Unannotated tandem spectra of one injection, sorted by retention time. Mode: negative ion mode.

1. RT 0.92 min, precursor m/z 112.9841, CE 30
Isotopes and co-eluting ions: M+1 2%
+++, >30%: 68.9944 | +, <10%: 112.9837

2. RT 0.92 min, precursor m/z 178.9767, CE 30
+++, >30%: 134.9866 | ++, 10-30%: 178.9772	58.9933	90.9964 | +, <10%: 101.0039	134.0250	150.9528

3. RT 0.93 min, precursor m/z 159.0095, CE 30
+++, >30%: 159.0089	130.9828 | ++, 10-30%: 101.0039 | +, <10%: 114.9878	102.9873	100.0073	131.9838	86.9923	97.0647

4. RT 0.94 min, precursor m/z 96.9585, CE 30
+++, >30%: 96.9586	78.9576 | +, <10%: 79.9559

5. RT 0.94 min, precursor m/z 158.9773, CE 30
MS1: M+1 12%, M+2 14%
+++, >30%: 130.9828 | ++, 10-30%: 114.9877	102.9871 | +, <10%: 131.9837	86.9922

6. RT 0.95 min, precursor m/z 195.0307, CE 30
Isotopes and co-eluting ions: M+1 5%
+++, >30%: 89.0035	160.8400	130.9913	116.9986	193.0156	148.9824	190.9998	61.0089	195.0307 | ++, 10-30%: 75.0070	166.9431	92.9278	146.0246	61.9868

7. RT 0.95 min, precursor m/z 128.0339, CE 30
+++, >30%: 128.0335	71.4035 | ++, 10-30%: 68.5659	92.1997	52.8435	85.8863

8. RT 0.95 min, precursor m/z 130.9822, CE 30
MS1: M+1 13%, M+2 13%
+++, >30%: 102.9874 | ++, 10-30%: 83.8654	103.9887	88.9670

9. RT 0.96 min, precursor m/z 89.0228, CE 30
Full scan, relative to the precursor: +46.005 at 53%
+++, >30%: 89.0228 | ++, 10-30%: 60.9917 | +, <10%: 70.4483	72.9912	50.1058	67.5267

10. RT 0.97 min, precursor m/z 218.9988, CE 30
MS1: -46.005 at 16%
+++, >30%: 172.9931	142.9818 | ++, 10-30%: 173.9945	170.9777 | +, <10%: 114.9878	69.9279

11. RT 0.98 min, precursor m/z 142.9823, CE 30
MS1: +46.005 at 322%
+++, >30%: 114.9879 | ++, 10-30%: 115.9884	142.9817	71.3497 | +, <10%: 79.2639	56.6364

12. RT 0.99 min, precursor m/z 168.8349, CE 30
+++, >30%: 168.8351 | +, <10%: 71.1665	163.4175	65.5325	61.9873	62.5733	96.6659	149.6386	96.1720

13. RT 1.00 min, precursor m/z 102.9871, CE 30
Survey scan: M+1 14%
+++, >30%: 74.9922	57.0330	101.1320 | ++, 10-30%: 86.8854

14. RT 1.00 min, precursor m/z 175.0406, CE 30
+++, >30%: 146.9597 | +, <10%: 118.9650

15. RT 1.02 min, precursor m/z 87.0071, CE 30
+++, >30%: 70.0234	87.0077 | ++, 10-30%: 71.0795	66.6986	65.4310

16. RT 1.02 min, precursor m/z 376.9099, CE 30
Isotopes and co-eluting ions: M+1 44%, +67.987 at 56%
+++, >30%: 148.9482	104.9529	173.0059	142.9947	240.9676	276.9891	258.9805	75.0070	102.9554	81.9931 | ++, 10-30%: 263.2019	95.9327

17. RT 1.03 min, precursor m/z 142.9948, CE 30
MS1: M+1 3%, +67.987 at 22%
+++, >30%: 75.0071 | ++, 10-30%: 114.9876 | +, <10%: 70.7385

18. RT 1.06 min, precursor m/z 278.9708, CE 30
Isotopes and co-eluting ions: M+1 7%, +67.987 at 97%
+++, >30%: 75.0070	142.9946 | +, <10%: 112.9839

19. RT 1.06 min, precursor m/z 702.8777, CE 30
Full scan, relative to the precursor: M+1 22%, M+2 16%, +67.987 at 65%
+++, >30%: 226.9664	158.9765 | ++, 10-30%: 294.9537	112.9840 | +, <10%: 227.9683	142.9948

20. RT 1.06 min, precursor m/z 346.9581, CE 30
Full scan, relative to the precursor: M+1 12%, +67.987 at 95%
+++, >30%: 142.9946	75.0071 | ++, 10-30%: 112.9840

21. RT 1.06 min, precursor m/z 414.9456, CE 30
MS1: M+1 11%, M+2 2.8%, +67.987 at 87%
+++, >30%: 142.9947	75.0071 | ++, 10-30%: 112.9840

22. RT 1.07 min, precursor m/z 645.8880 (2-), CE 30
+++, >30%: 112.9839	248.9593	158.9782	226.9661	180.9719 | ++, 10-30%: 316.9500	294.9538	238.9297	102.9552 | +, <10%: 362.9404	227.9681	130.9829	159.9789	170.9437

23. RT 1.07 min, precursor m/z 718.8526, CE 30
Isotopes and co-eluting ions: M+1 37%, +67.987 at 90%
+++, >30%: 242.9419	174.9540	226.9665	112.9841	446.8421	158.9767	378.8569 | ++, 10-30%: 310.9316	294.9540	248.9594	142.9947	180.9720	514.8334 | +, <10%: 394.9190

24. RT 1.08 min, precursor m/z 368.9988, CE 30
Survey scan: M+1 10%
+++, >30%: 96.9678 | ++, 10-30%: 232.9314	271.0228	186.9370	254.9260	78.9576	199.0016	176.9355	369.0014 | +, <10%: 272.9237	180.9906	138.9792	158.9234	164.9439

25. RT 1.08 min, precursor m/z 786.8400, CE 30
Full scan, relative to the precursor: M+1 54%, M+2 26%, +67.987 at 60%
+++, >30%: 112.9841	446.8419	226.9663	242.9414	514.8330	174.9563 | ++, 10-30%: 158.9771	378.8564	294.9540 | +, <10%: 69.9406	248.9594	180.9720	310.9311	142.9947

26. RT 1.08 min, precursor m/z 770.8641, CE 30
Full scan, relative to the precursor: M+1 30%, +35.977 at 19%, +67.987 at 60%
+++, >30%: 226.9662	112.9840	158.9782 | ++, 10-30%: 294.9536 | +, <10%: 412.8852	344.8964	227.9685	142.9947	248.9594	452.8139	520.8016	180.9720

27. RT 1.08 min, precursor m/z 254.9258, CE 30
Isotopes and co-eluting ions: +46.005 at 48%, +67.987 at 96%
+++, >30%: 186.9392 | ++, 10-30%: 78.9576 | +, <10%: 112.9838

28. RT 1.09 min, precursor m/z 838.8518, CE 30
+++, >30%: 112.9839	226.9658 | ++, 10-30%: 412.8837	102.9554	158.9765	294.9540	480.8684	344.8978	516.8002 | +, <10%: 75.0076	520.8016	180.9720	255.8389	104.9518

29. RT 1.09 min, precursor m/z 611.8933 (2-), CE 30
+++, >30%: 112.9839	344.8971	526.7590	408.8233	508.7491 | ++, 10-30%: 792.6989	724.7135	702.7592	412.8842	102.9554	544.7771	798.6573	452.8137	476.8133

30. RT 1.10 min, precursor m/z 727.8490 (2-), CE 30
+++, >30%: 478.8039	476.8029	112.9841	544.7758	408.8238	546.7889	102.9555 | ++, 10-30%: 410.8137	526.7600	566.7639	470.8181	477.8126	104.9525	418.8522

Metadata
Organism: Homo sapiens
Acquired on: Agilent 6545 QTOF
Study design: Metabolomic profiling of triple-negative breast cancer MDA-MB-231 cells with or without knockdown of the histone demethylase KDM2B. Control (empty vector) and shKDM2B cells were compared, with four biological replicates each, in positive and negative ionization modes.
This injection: extract: 80% methanol; strain: MDA-MB-231; material: breast cancer cells; genotype: control (empty vector); chromatography: Reversed phase; Agilent InfityLab Poroshell 120 SB-C18 (100 x 2.1mm, 2.7um)
Data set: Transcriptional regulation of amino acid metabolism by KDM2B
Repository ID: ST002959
